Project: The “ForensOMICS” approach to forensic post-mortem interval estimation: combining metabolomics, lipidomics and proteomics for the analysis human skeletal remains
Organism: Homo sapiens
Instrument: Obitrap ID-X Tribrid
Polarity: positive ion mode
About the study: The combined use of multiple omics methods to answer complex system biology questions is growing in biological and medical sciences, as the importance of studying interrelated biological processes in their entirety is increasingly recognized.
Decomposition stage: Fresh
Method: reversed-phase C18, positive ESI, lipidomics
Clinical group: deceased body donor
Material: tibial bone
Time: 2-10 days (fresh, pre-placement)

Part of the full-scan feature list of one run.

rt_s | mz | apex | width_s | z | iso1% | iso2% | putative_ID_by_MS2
599 | 994.862 | 3.8e6 | 10 | 1 | 57 | 19 |
599 | 910.752 | 3.5e6 | 5 | 1 | 81 | - |
599 | 906.773 | 4.6e7 | 10 | 1 | 47 | 18 |
599 | 966.834 | 6.1e6 | 10 | 1 | 73 | 29 |
601 | 904.762 | 1.2e8 | 10 | 1 | 63 | - |
601 | 932.790 | 6.8e7 | 12 | 1 | 56 | 25 | C57H106NO8+
601 | 992.850 | 7.5e6 | 15 | - | - | - |
601 | 794.689 | 5.7e6 | 9 | 1 | 56 | - |
601 | 909.717 | 5.7e6 | 10 | 1 | 34 | - |
604 | 930.777 | 1.3e8 | 10 | 1 | 64 | - |
604 | 935.732 | 5.8e6 | 11 | 1 | 59 | - |
606 | 958.808 | 3.3e7 | 14 | 1 | 68 | - |
606 | 993.854 | 5.0e6 | 15 | - | - | - |
606 | 836.735 | 3.4e6 | 15 | 1 | 62 | - |
606 | 862.750 | 1.4e7 | 13 | 1 | 61 | - |
606 | 853.731 | 7.0e6 | 23 | - | - | - |
611 | 888.766 | 5.0e7 | 11 | 1 | 58 | - |
611 | 854.737 | 4.7e6 | 17 | - | - | - |
612 | 914.782 | 5.9e7 | 10 | 1 | 64 | - | C57H100O7 [M+NH4]+
612 | 942.813 | 2.4e7 | 10 | 1 | 64 | 23 |
612 | 892.762 | 4.6e6 | 8 | 1 | 59 | - |
613 | 636.631 | 1.1e7 | 5 | 1 | 49 | 11 | Cer 41:1;O2, C41H81NO3 [M+H]+
613 | 618.620 | 3.8e6 | 4 | 1 | 38 | - |
614 | 920.791 | 3.4e6 | 8 | 1 | 50 | - |
615 | 869.724 | 3.7e6 | 15 | 1 | 46 | - |
615 | 861.739 | 3.3e6 | 14 | - | - | - |
615 | 918.776 | 3.5e6 | 9 | - | - | - |
618 | 940.797 | 1.1e7 | 12 | 1 | 64 | - |
618 | 860.735 | 5.5e6 | 14 | - | - | - |
623 | 880.761 | 2.6e7 | 11 | 1 | 59 | - |
623 | 912.766 | 1.6e7 | 11 | 1 | 74 | - |
623 | 886.751 | 1.5e7 | 13 | 1 | 59 | - | C55H100NO7+
625 | 911.732 | 7.4e6 | 11 | - | - | - |
626 | 906.777 | 1.4e8 | 9 | 1 | 61 | 24 | C55H104NO8+
626 | 937.747 | 6.1e6 | 13 | - | - | - |
626 | 934.804 | 6.8e7 | 11 | 1 | 46 | 15 |
628 | 932.792 | 1.6e8 | 11 | 1 | 65 | - |
628 | 960.823 | 4.1e7 | 11 | 1 | 66 | 25 |
628 | 938.751 | 3.4e6 | 12 | - | - | - |
628 | 650.646 | 3.5e7 | 5 | 1 | 49 | 12 | Cer 42:1;O2, C42H83NO3 [M+H]+
